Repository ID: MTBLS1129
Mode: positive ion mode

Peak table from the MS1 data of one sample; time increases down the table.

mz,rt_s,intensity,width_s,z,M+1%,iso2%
176.552,648,3.6e3,2,-,-,-
318.900,648,8.3e3,4,-,-,-
218.974,649,1.3e4,26,-,-,-
261.898,650,5.3e3,8,-,-,-
276.895,652,1.0e4,5,-,-,-
152.996,652,3.9e3,32,-,-,-
199.976,652,5.4e3,23,-,-,-
261.895,653,5.0e3,2,-,-,-
175.535,653,3.8e3,25,-,-,-
277.870,653,4.1e3,4,-,-,-
318.898,654,1.0e4,21,-,-,-
166.470,654,4.7e3,30,-,-,-
252.968,654,3.5e3,7,-,-,-
279.913,654,3.7e3,4,-,-,-
234.946,655,7.4e3,24,-,-,-
155.990,655,5.7e3,13,-,-,-
276.895,655,1.0e4,20,-,-,-
259.895,655,9.2e3,3,-,-,-
145.956,655,5.9e3,33,-,-,-
261.898,656,5.3e3,11,-,-,-
202.997,656,3.7e3,24,-,-,-
232.930,657,4.7e3,3,-,-,-
246.861,657,3.6e3,3,-,-,-
336.908,657,4.8e3,35,-,-,-
247.894,657,4.7e3,3,-,-,-
111.983,658,1.3e4,5,-,-,-
259.895,658,9.5e3,4,-,-,-
279.913,659,3.7e3,3,-,-,-
193.927,659,3.6e3,21,-,-,-
334.871,659,6.8e3,23,-,-,-
72.937,659,4.2e3,43,-,-,-
252.971,659,3.5e3,2,-,-,-
316.054,660,3.2e4,1,1,4,-
88.952,660,2.0e4,1,-,-,-
198.940,660,1.6e4,1,-,-,-
77.038,660,1.1e4,1,-,-,-
131.085,660,9.6e3,2,-,-,-
100.112,660,9.5e3,2,-,-,-
350.833,660,9.3e3,2,-,-,-
88.022,660,9.3e3,2,-,-,-
220.872,660,8.6e3,2,-,-,-
231.906,660,8.3e3,2,-,-,-
287.889,660,2.2e4,25,-,-,-
200.996,660,1.3e4,37,-,-,-
236.939,660,9.3e3,10,-,-,-
307.905,660,6.1e3,54,-,-,-
323.879,660,5.5e3,24,-,-,-
277.860,662,4.4e3,1,-,-,-
272.929,662,3.7e3,3,-,-,-
155.977,663,5.0e3,15,-,-,-
259.895,664,8.4e3,4,-,-,-
305.900,664,5.3e3,31,-,-,-
295.881,664,4.2e3,38,-,-,-
279.913,665,3.8e3,3,-,-,-
142.968,666,1.3e4,6,-,-,-
234.949,667,5.3e3,3,-,-,-
219.896,668,5.1e3,5,-,-,-
260.922,668,5.0e3,6,-,-,-
261.898,669,4.6e3,8,-,-,-
142.973,670,1.2e4,15,-,-,-
355.041,671,4.7e3,34,-,-,-
259.895,671,6.3e3,11,-,-,-
248.900,671,5.0e3,10,-,-,-
258.887,672,5.0e3,19,-,-,-
279.910,672,4.1e3,2,-,-,-
260.925,672,4.9e3,12,-,-,-
142.966,673,1.2e4,4,-,-,-
236.939,673,8.2e3,34,-,-,-
218.977,673,6.7e3,2,-,-,-
259.892,674,5.8e3,4,-,-,-
247.894,674,3.7e3,3,-,-,-
220.166,674,3.7e3,6,-,-,-
261.898,676,4.5e3,3,-,-,-
276.895,677,5.2e3,9,-,-,-
257.975,677,3.8e3,12,-,-,-
155.980,678,4.5e3,2,-,-,-
115.980,679,4.3e3,3,-,-,-
155.976,680,4.1e3,4,-,-,-
279.910,681,4.2e3,5,-,-,-
260.922,681,3.8e3,2,-,-,-
257.979,683,4.4e3,3,-,-,-
276.899,683,4.2e3,6,-,-,-
220.026,683,4.0e3,3,-,-,-
261.898,684,4.2e3,4,-,-,-
260.925,684,4.2e3,8,-,-,-
272.933,685,3.8e3,8,-,-,-
218.974,687,5.4e3,3,-,-,-
307.902,687,4.1e3,3,-,-,-
273.951,689,1.3e4,48,-,-,-
257.975,689,4.6e3,5,-,-,-
88.953,690,3.0e4,1,-,-,-
77.038,690,2.0e4,2,-,-,-
198.940,690,1.7e4,1,-,-,-
88.022,690,1.5e4,1,-,-,-
273.955,690,1.4e4,3,-,-,-
188.919,690,1.4e4,2,-,-,-
100.112,690,1.2e4,2,-,-,-
350.834,690,1.0e4,2,-,-,-
231.907,690,7.5e3,6,-,-,-
192.939,690,3.6e3,1,-,-,-
158.027,691,3.0e4,79,-,-,-
220.023,691,4.3e3,8,-,-,-
279.910,692,4.1e3,10,-,-,-
307.902,692,3.7e3,3,-,-,-
176.970,692,3.7e3,6,-,-,-
257.979,695,5.1e3,6,-,-,-
255.945,695,9.5e3,3,-,-,-
218.974,695,4.9e3,4,-,-,-
355.044,695,3.7e3,5,-,-,-
218.977,697,4.6e3,3,-,-,-
219.896,697,4.2e3,6,-,-,-
176.554,697,4.3e3,56,-,-,-
260.925,697,3.6e3,4,-,-,-
231.904,698,4.2e3,2,-,-,-
257.975,699,5.2e3,4,-,-,-
273.951,699,1.3e4,5,-,-,-
218.974,699,4.6e3,5,-,-,-
219.896,701,4.1e3,2,-,-,-
231.904,702,4.2e3,3,-,-,-
219.899,702,3.9e3,5,-,-,-
272.933,703,3.9e3,9,-,-,-
279.910,704,4.1e3,5,-,-,-
272.936,704,3.8e3,3,-,-,-
126.990,705,3.8e3,8,-,-,-
232.927,706,5.9e3,34,-,-,-
231.904,706,4.8e3,2,-,-,-
255.942,707,8.8e3,6,-,-,-
279.907,707,4.1e3,3,-,-,-
130.016,707,3.9e3,36,-,-,-
218.974,708,4.2e3,6,-,-,-
273.951,708,1.3e4,4,-,-,-
257.975,710,6.0e3,8,-,-,-
231.907,710,4.7e3,4,-,-,-
216.086,711,3.6e3,2,-,-,-
257.979,711,5.5e3,3,-,-,-
279.907,711,4.1e3,2,-,-,-
279.910,715,4.1e3,3,-,-,-
257.979,716,6.0e3,1,-,-,-
279.907,716,4.3e3,3,-,-,-
